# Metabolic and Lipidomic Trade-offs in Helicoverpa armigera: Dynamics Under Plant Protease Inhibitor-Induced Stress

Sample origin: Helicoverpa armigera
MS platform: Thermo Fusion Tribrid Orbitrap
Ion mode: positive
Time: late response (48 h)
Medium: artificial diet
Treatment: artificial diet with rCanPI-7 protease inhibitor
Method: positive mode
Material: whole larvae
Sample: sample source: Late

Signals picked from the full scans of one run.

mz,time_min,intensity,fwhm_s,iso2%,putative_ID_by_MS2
840.6482,12.89,6.4e6,20,15,
696.5931,12.89,4.0e6,13,14,C45H78NO4+
836.6147,12.89,1.9e6,32,13,
759.6121,12.92,1.8e6,17,-,
638.6080,12.92,1.3e6,15,9,C40H80NO4+
614.5725,12.95,1.2e7,11,9,DG 34:0; C37H72O5 [M+NH4]+
619.5278,12.95,7.4e6,17,8,
579.5351,12.95,6.9e6,11,9,C37H71O4+
680.5830,12.95,1.9e6,13,10,
814.6326,12.98,3.8e7,22,15,C46H88NO8P [M+H]+
640.5882,12.98,1.3e7,11,9,DG 36:1; C39H74O5 [M+NH4]+
904.7608,13.01,5.2e6,17,-,C55H98O8 [M+NH4]+
645.5436,13.01,3.0e6,17,10,
930.7764,13.04,7.7e6,19,-,
760.6221,13.04,1.9e6,15,-,
909.7163,13.04,1.9e6,21,-,
784.6224,13.04,1.2e6,13,-,C45H86NO7P [M+H]+
666.6037,13.07,4.0e6,15,10,DG 38:2; C41H76O5 [M+NH4]+
935.7318,13.07,2.7e6,21,-,
762.6577,13.07,2.3e6,23,5,
656.5830,13.10,3.1e6,17,10,TG 36:0; C39H74O6 [M+NH4]+
624.6295,13.13,2.2e7,15,10,
910.7501,13.23,5.9e6,17,-,C57H100NO7+
803.6642,13.23,4.4e6,21,-,
915.7056,13.23,1.9e6,13,-,
884.7346,13.23,1.8e6,19,-,
647.4597,13.26,1.9e8,11,11,C42H64O3P+
802.6329,13.26,6.9e6,19,13,PC 37:1; C45H88NO8P [M+H]+
773.6538,13.26,4.8e6,15,-,SM 39:1;O2; C44H89N2O6P [M+H]+
698.6087,13.26,2.6e6,11,12,C45H80NO4+
906.7765,13.32,8.5e6,15,-,
785.6537,13.32,7.1e6,15,-,C45H90N2O6P+
911.7315,13.32,4.5e6,17,-,
937.7470,13.32,3.4e6,30,-,
880.7625,13.32,1.5e6,15,-,
819.6266,13.32,1.2e6,7,-,
814.6710,13.35,3.6e7,9,19,
932.7919,13.35,7.9e6,32,-,C57H106NO8+
872.7347,13.35,1.6e6,13,-,
805.6798,13.35,1.3e6,17,15,
642.6041,13.39,7.5e6,9,9,DG 36:0; C39H76O5 [M+NH4]+
647.5574,13.39,4.1e6,11,11,
607.5664,13.39,3.5e6,9,-,C39H75O4+
834.7190,13.39,1.7e6,15,-,
860.7346,13.42,8.7e6,15,-,
798.6379,13.42,2.1e6,41,-,PC O-38:3; C46H88NO7P [M+H]+
865.6901,13.42,1.8e6,15,-,
886.7505,13.48,1.5e7,15,-,
891.7056,13.48,3.1e6,17,-,
912.7664,13.51,6.7e7,11,-,
917.7203,13.51,1.5e7,11,-,
939.7788,13.51,3.1e6,11,-,
684.6144,13.54,1.7e6,15,12,TG 38:0; C41H78O6 [M+NH4]+
699.5962,13.58,1.4e6,13,10,
874.7506,13.61,3.2e6,19,-,
816.6482,13.70,7.8e6,22,14,PC 38:1; C46H90NO8P [M+H]+
867.7057,13.70,2.9e6,15,-,
787.6697,13.70,2.8e6,22,-,
862.7501,13.73,1.3e7,16,-,
836.7345,13.73,2.8e6,15,-,
893.7205,13.76,1.3e7,22,-,
871.7397,13.76,1.4e6,13,29,
914.7813,13.79,1.5e8,13,-,
888.7662,13.79,1.2e8,13,-,C55H102NO7+
919.7357,13.79,1.8e7,18,-,
941.7924,13.79,4.2e6,16,13,
884.7353,13.79,2.6e6,14,-,
812.6558,13.85,8.0e7,11,19,
795.6294,13.88,5.8e6,11,22,
876.7662,13.88,5.1e6,14,-,
817.6110,13.88,4.0e6,11,20,
839.6669,13.88,1.8e6,11,14,
892.7400,13.88,1.2e6,9,-,
902.7816,13.91,2.8e6,18,-,
800.6538,13.91,2.8e6,29,16,
838.7504,13.94,1.7e6,14,18,C51H100NO7+
764.6771,13.97,2.0e6,13,-,
842.6643,14.00,4.1e6,25,14,PC 40:2; C48H92NO8P [M+H]+
895.7362,14.03,1.3e7,22,-,
921.7516,14.03,1.2e7,18,-,
816.7083,14.03,8.9e6,14,17,
943.8093,14.03,3.1e6,18,14,
886.7517,14.03,2.9e6,12,-,
790.6925,14.03,2.8e6,16,15,TG 46:3; C49H88O6 [M+NH4]+
869.7216,14.03,1.9e6,23,-,
772.6495,14.03,1.2e6,9,-,
890.7821,14.06,1.6e8,14,-,C55H104NO7+
916.7969,14.06,1.3e8,14,-,
864.7661,14.06,2.1e7,18,-,C53H102NO7+
860.7354,14.06,2.2e6,14,-,
868.7398,14.09,1.8e7,12,-,TG 52:6; C55H94O6 [M+NH4]+
942.8143,14.09,1.5e6,16,-,
873.6951,14.09,1.4e6,12,-,
894.7546,14.12,2.7e7,12,-,
842.7242,14.12,9.9e6,18,-,
899.7108,14.15,1.8e6,11,23,
904.7973,14.18,4.2e6,19,-,
878.7824,14.18,2.8e6,18,-,
778.6929,14.18,2.1e6,14,-,TG 45:2; C48H88O6 [M+NH4]+
830.7242,14.21,7.1e6,14,-,TG 49:4; C52H92O6 [M+NH4]+
804.7085,14.21,3.1e6,11,-,TG 47:3; C50H90O6 [M+NH4]+
897.7509,14.24,7.7e6,5,19,
882.7560,14.24,6.6e6,11,-,TG 53:6; C56H96O6 [M+NH4]+
923.7667,14.24,5.0e6,9,22,
861.6959,14.24,1.6e6,7,-,
930.8132,14.24,1.2e6,23,-,
892.7971,14.27,8.9e7,14,18,
856.7397,14.27,2.6e7,11,-,TG 51:5; C54H94O6 [M+NH4]+
792.7083,14.27,2.2e7,9,14,TG 46:2; C49H90O6 [M+NH4]+
866.7816,14.27,1.2e7,12,18,C53H104NO7+
766.6926,14.27,3.9e6,11,14,TG 44:1; C47H88O6 [M+NH4]+
823.6797,14.27,1.3e6,7,-,
818.7241,14.30,2.9e7,14,-,
847.7492,14.30,5.7e6,12,-,
849.6948,14.30,4.2e6,7,-,
875.7113,14.30,2.4e6,17,-,C55H96NaO6+
844.7397,14.33,1.5e8,14,-,TG 50:4; C53H94O6 [M+NH4]+
918.8124,14.33,6.8e7,16,22,C57H104O7 [M+NH4]+
863.7542,14.33,2.0e6,11,-,
896.7713,14.36,9.3e8,12,-,TG 54:6; C57H98O6 [M+NH4]+
870.7554,14.36,1.4e8,14,-,
901.7259,14.36,1.3e7,14,-,
923.7834,14.36,6.7e6,12,-,
880.7191,14.36,3.3e6,17,16,
599.5039,14.36,2.6e6,9,-,
224.1911,14.36,1.9e6,12,-,
224.1948,14.36,1.3e6,12,-,
897.8411,14.36,1.3e6,9,-,
224.4417,14.36,1.2e6,12,-,
888.8594,14.36,1.1e6,10,-,
876.7147,14.38,1.5e6,16,-,
896.8526,14.38,1.2e6,10,-,
944.8293,14.41,3.9e6,16,-,C59H110NO7+
896.7047,14.41,2.4e6,12,-,
906.8127,14.41,2.2e6,14,26,
780.7088,14.44,2.7e6,12,-,TG 45:1; C48H90O6 [M+NH4]+
969.7144,14.44,1.3e6,14,-,
925.7862,14.44,1.2e6,14,-,
806.7244,14.47,7.0e6,12,-,TG 47:2; C50H92O6 [M+NH4]+
700.6282,14.50,1.7e8,7,10,
858.7555,14.50,1.0e8,9,19,
884.7714,14.50,2.9e7,9,19,
832.7399,14.50,2.6e7,9,18,TG 49:3; C52H94O6 [M+NH4]+
683.6014,14.50,1.4e7,7,10,
705.5832,14.50,4.0e6,7,-,
703.6266,14.50,2.2e6,9,-,
727.6388,14.50,2.1e6,7,-,
863.7109,14.50,1.9e6,9,-,C54H96O6 [M+Na]+
794.7243,14.53,1.6e7,7,16,
921.8322,14.53,7.5e6,10,6,
851.7104,14.53,2.2e6,12,-,C53H96O6 [M+Na]+
946.8448,14.53,1.9e6,22,-,
768.7088,14.53,1.6e6,10,-,
846.7555,14.56,1.4e8,14,-,TG 50:3; C53H96O6 [M+NH4]+
820.7398,14.56,5.9e7,12,-,TG 48:2; C51H94O6 [M+NH4]+
849.7651,14.56,5.2e6,12,-,
873.8236,14.59,2.5e6,10,-,
694.6716,14.59,2.0e6,10,-,C44H88NO4+
898.7866,14.61,8.8e8,15,-,TG 54:5; C57H100O6 [M+NH4]+
872.7715,14.61,8.6e8,15,-,
218.1913,14.61,1.9e6,15,-,
224.6950,14.61,1.8e6,19,-,
599.5041,14.61,1.6e6,15,-,
602.5231,14.61,1.4e6,7,-,
947.8484,14.61,1.2e6,22,-,
898.7344,14.64,6.2e6,12,18,
877.7262,14.64,6.1e6,17,-,
926.7991,14.64,2.5e6,14,-,
898.7197,14.64,2.3e6,14,-,
855.7428,14.64,1.2e6,10,-,
903.7416,14.67,6.5e6,17,-,
872.7323,14.67,5.7e6,9,-,
873.7237,14.67,3.5e6,15,-,
898.7447,14.67,3.3e6,12,-,
924.8025,14.67,2.9e6,15,-,
898.7049,14.67,1.5e6,10,-,
872.6930,14.67,1.4e6,12,-,
925.7986,14.73,5.0e6,15,-,
860.7714,14.76,7.5e7,8,18,TG 51:3; C54H98O6 [M+NH4]+
886.7869,14.76,4.0e7,8,21,TG 53:4; C56H100O6 [M+NH4]+
834.7556,14.76,2.7e7,8,16,TG 49:2; C52H96O6 [M+NH4]+
912.8024,14.76,3.8e6,8,-,TG 55:5; C58H102O6 [M+NH4]+
808.7401,14.76,3.3e6,12,-,
822.7556,14.81,3.7e7,15,-,TG 48:1; C51H96O6 [M+NH4]+
796.7397,14.81,1.6e6,19,-,TG 46:0; C49H94O6 [M+NH4]+
874.7869,14.84,1.1e9,15,-,
848.7711,14.84,1.6e8,17,-,TG 50:2; C53H98O6 [M+NH4]+
722.7030,14.84,4.5e6,12,16,C46H92NO4+
601.5197,14.84,3.8e6,13,-,C39H69O4+
218.6951,14.84,2.3e6,15,-,
218.9457,14.84,1.3e6,15,-,
936.8027,14.84,1.2e6,10,-,
900.8018,14.87,5.0e8,15,-,
575.5041,14.87,2.2e6,12,-,
874.8518,14.87,2.1e6,13,-,
218.6986,14.87,1.4e6,15,-,
867.1640,14.90,1.4e6,13,-,
926.8183,14.93,8.4e6,15,27,TG 56:5; C59H104O6 [M+NH4]+
874.8367,14.93,5.3e6,13,-,
882.5102,14.93,1.3e6,15,-,
